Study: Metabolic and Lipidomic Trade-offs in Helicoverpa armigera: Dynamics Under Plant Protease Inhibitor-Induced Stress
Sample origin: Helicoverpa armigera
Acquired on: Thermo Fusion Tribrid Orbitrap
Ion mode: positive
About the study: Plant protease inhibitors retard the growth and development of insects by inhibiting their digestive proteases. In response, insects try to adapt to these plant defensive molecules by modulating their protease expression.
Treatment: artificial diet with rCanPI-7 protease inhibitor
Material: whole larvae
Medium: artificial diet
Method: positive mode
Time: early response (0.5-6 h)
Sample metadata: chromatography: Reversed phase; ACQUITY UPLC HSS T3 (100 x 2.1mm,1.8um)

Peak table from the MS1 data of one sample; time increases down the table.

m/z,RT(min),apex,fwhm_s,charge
333.1673,6.98,5.8e4,57,-
521.3439,6.98,5.4e4,40,-
352.8976,6.98,5.2e4,92,-
622.4678,6.98,4.6e4,22,-
1008.6605,6.98,4.5e4,15,-
384.3473,7.01,6.9e5,64,1
426.4672,7.01,1.7e5,15,1
629.4784,7.01,1.2e5,22,-
362.9265,7.01,9.8e4,108,-
498.9015,7.01,9.3e4,70,-
510.3561,7.01,8.8e4,15,-
356.3160,7.01,7.9e4,15,-
505.3268,7.01,6.4e4,13,-
654.4947,7.04,2.9e5,33,1
457.2869,7.04,2.2e5,13,1
899.5294,7.04,5.2e4,9,-
552.4029,7.07,6.7e5,16,1
556.5306,7.07,5.9e4,46,-
406.3293,7.10,1.0e6,92,1
651.4950,7.10,2.4e5,15,1
488.3738,7.10,1.0e5,16,1
642.4948,7.10,1.0e5,31,-
379.2481,7.10,9.3e4,35,-
517.4734,7.10,6.6e4,33,-
662.4999,7.10,6.0e4,28,-
703.5093,7.10,5.9e4,7,2
574.3849,7.13,3.8e5,16,1
365.3414,7.13,2.5e5,15,1
878.5789,7.13,2.2e5,11,1
544.3637,7.13,2.1e5,17,-
405.3342,7.13,1.5e5,13,-
819.5846,7.13,1.1e5,22,-
883.5345,7.13,9.7e4,11,1
906.5456,7.13,9.0e4,11,1
675.4947,7.13,7.5e4,11,-
578.4186,7.13,6.9e4,20,-
544.3384,7.13,6.4e4,26,-
659.4501,7.13,5.2e4,35,-
695.4591,7.13,5.0e4,7,-
963.6373,7.13,4.7e4,22,-
629.4394,7.16,5.6e5,17,1
673.4773,7.16,1.4e5,13,1
741.5010,7.16,1.4e5,9,-
542.3221,7.16,1.1e5,13,1
365.1056,7.16,9.6e4,28,-
554.5148,7.16,9.1e4,22,1
407.3672,7.16,8.4e4,24,-
643.4550,7.16,6.7e4,40,-
563.4290,7.16,6.4e4,13,-
818.4943,7.16,5.7e4,9,-
808.5844,7.16,5.1e4,26,-
681.4957,7.16,5.0e4,9,2
328.8341,7.16,4.8e4,66,-
607.4567,7.16,4.6e4,31,-
306.8521,7.16,4.5e4,84,-
455.2930,7.19,1.1e6,11,1
374.3419,7.19,8.2e5,15,1
507.3062,7.19,4.1e5,9,1
818.5324,7.19,3.2e5,13,1
617.4762,7.19,2.5e5,15,1
577.4834,7.19,2.4e5,22,1
299.2734,7.19,2.3e5,13,-
633.4710,7.19,2.3e5,13,1
257.2264,7.19,2.2e5,11,1
310.3105,7.19,2.1e5,18,1
697.5369,7.19,2.1e5,20,1
651.4216,7.19,2.0e5,13,1
719.5193,7.19,1.8e5,9,1
774.5293,7.19,1.8e5,53,1
461.3741,7.19,1.7e5,9,-
283.2421,7.19,1.7e5,11,-
804.5536,7.19,1.4e5,28,1
628.5155,7.19,1.1e5,35,-
723.4910,7.19,8.9e4,9,-
329.3203,7.19,8.3e4,17,-
301.2527,7.19,8.3e4,13,-
456.4197,7.19,8.3e4,20,-
796.5117,7.19,7.4e4,20,1
639.4584,7.19,7.0e4,13,-
655.4532,7.19,6.4e4,9,-
788.5090,7.19,6.3e4,11,-
261.2213,7.19,6.2e4,20,-
259.2421,7.19,6.1e4,13,-
289.2526,7.19,5.6e4,13,-
473.3629,7.19,5.2e4,31,-
612.5213,7.19,5.1e4,18,-
792.4792,7.19,5.0e4,26,-
327.3047,7.19,4.8e4,13,-
759.5030,7.19,4.7e4,35,-
462.3942,7.22,3.3e5,15,1
558.4373,7.22,2.8e5,13,1
966.6310,7.22,2.7e5,13,1
525.2989,7.22,2.7e5,13,1
271.2421,7.22,2.5e5,11,-
701.5093,7.22,2.1e5,11,1
971.5867,7.22,1.5e5,9,1
434.3808,7.22,1.3e5,13,1
275.2370,7.22,1.3e5,13,-
434.3776,7.22,1.1e5,9,1
269.2264,7.22,8.4e4,13,-
962.6339,7.22,7.9e4,35,-
761.5190,7.22,7.4e4,7,-
582.4731,7.22,7.3e4,15,-
767.5169,7.22,7.3e4,13,1
589.4460,7.22,7.1e4,42,-
659.4827,7.22,7.0e4,13,2
693.5056,7.22,6.4e4,13,-
448.3786,7.22,6.2e4,13,-
313.2890,7.22,6.2e4,13,-
425.3782,7.22,6.1e4,22,-
229.1952,7.22,5.9e4,9,-
632.4590,7.22,5.6e4,31,-
434.3859,7.22,5.6e4,9,-
243.2108,7.22,5.5e4,13,-
357.3263,7.22,5.4e4,11,-
502.3166,7.22,5.0e4,55,-
255.2108,7.22,4.9e4,13,-
356.3525,7.22,4.7e4,28,-
771.5007,7.22,4.5e4,33,-
796.5497,7.25,1.1e6,17,1
624.4840,7.25,9.2e5,26,1
679.5268,7.25,2.9e5,15,1
745.5354,7.25,1.9e5,13,1
456.4609,7.25,1.6e5,13,-
593.2865,7.25,1.4e5,9,1
699.4929,7.25,1.3e5,11,1
816.5178,7.25,8.2e4,28,1
661.2742,7.25,7.8e4,11,-
874.7874,7.25,7.1e4,37,-
342.3367,7.25,5.9e4,13,-
553.3652,7.25,5.2e4,18,-
898.7870,7.25,5.2e4,37,-
511.3606,7.25,4.8e4,39,-
652.5154,7.25,4.4e4,48,-
478.4233,7.28,8.0e5,11,1
449.2852,7.28,5.5e5,20,-
723.5526,7.28,4.0e5,13,1
677.5106,7.28,2.9e5,13,1
638.4996,7.28,2.5e5,37,1
593.4784,7.28,1.5e5,33,1
748.5132,7.28,1.0e5,26,1
754.5473,7.28,9.2e4,13,1
637.4687,7.28,8.9e4,11,2
619.4815,7.28,4.6e4,15,-
790.5603,7.31,6.7e5,35,1
794.5339,7.31,5.7e5,18,1
443.2683,7.31,1.6e5,15,1
511.2557,7.31,1.5e5,15,1
752.4868,7.31,9.3e4,13,1
606.4727,7.31,8.4e4,31,1
615.9575,7.31,6.4e4,11,-
883.6079,7.31,6.2e4,13,-
736.4922,7.31,5.6e4,18,-
754.5033,7.31,5.1e4,20,-
533.2381,7.31,4.2e4,17,-
872.7714,7.31,4.2e4,40,-
739.6065,7.34,1.1e6,13,1
1058.6733,7.34,1.1e6,13,1
359.3157,7.34,3.9e5,13,1
648.3901,7.34,3.2e5,13,1
341.3051,7.34,2.9e5,17,1
397.2716,7.34,1.6e5,15,1
437.3415,7.34,1.1e5,15,1
707.5587,7.34,9.5e4,20,-
376.3423,7.34,8.6e4,15,-
801.5769,7.34,7.2e4,11,-
1053.7186,7.34,5.5e4,11,1
806.5541,7.37,1.8e5,18,1
450.2886,7.37,1.4e5,22,-
1080.6555,7.37,1.3e5,17,1
834.5846,7.37,6.6e4,40,-
742.6374,7.37,4.3e4,11,-
593.4425,7.40,9.3e4,11,2
579.2434,7.40,6.9e4,17,-
298.3104,7.40,5.9e4,17,-
1102.6375,7.40,5.6e4,17,1
537.2989,7.40,4.9e4,18,-
780.5544,7.43,2.6e5,18,1
502.4106,7.43,6.4e4,20,-
507.3662,7.43,5.4e4,24,-
358.3085,7.47,1.9e5,11,-
522.4156,7.47,7.7e4,9,-
948.6207,7.47,7.7e4,11,1
571.9311,7.47,5.6e4,9,-
744.5187,7.47,4.7e4,22,-
725.5083,7.50,5.5e5,13,1
336.3261,7.50,4.1e5,22,1
832.5708,7.50,3.7e5,20,1
670.5261,7.50,1.5e5,26,1
482.4571,7.50,1.2e5,38,1
423.2855,7.50,6.6e4,22,-
673.5029,7.50,5.8e4,13,-
607.4675,7.50,5.2e4,7,-
585.4309,7.50,4.3e4,26,-
747.4899,7.53,1.1e5,13,1
377.3414,7.53,1.1e5,13,-
414.3579,7.53,9.9e4,15,-
528.4263,7.53,7.3e4,17,1
631.4942,7.53,5.5e4,31,-
671.6457,7.53,4.8e4,9,-
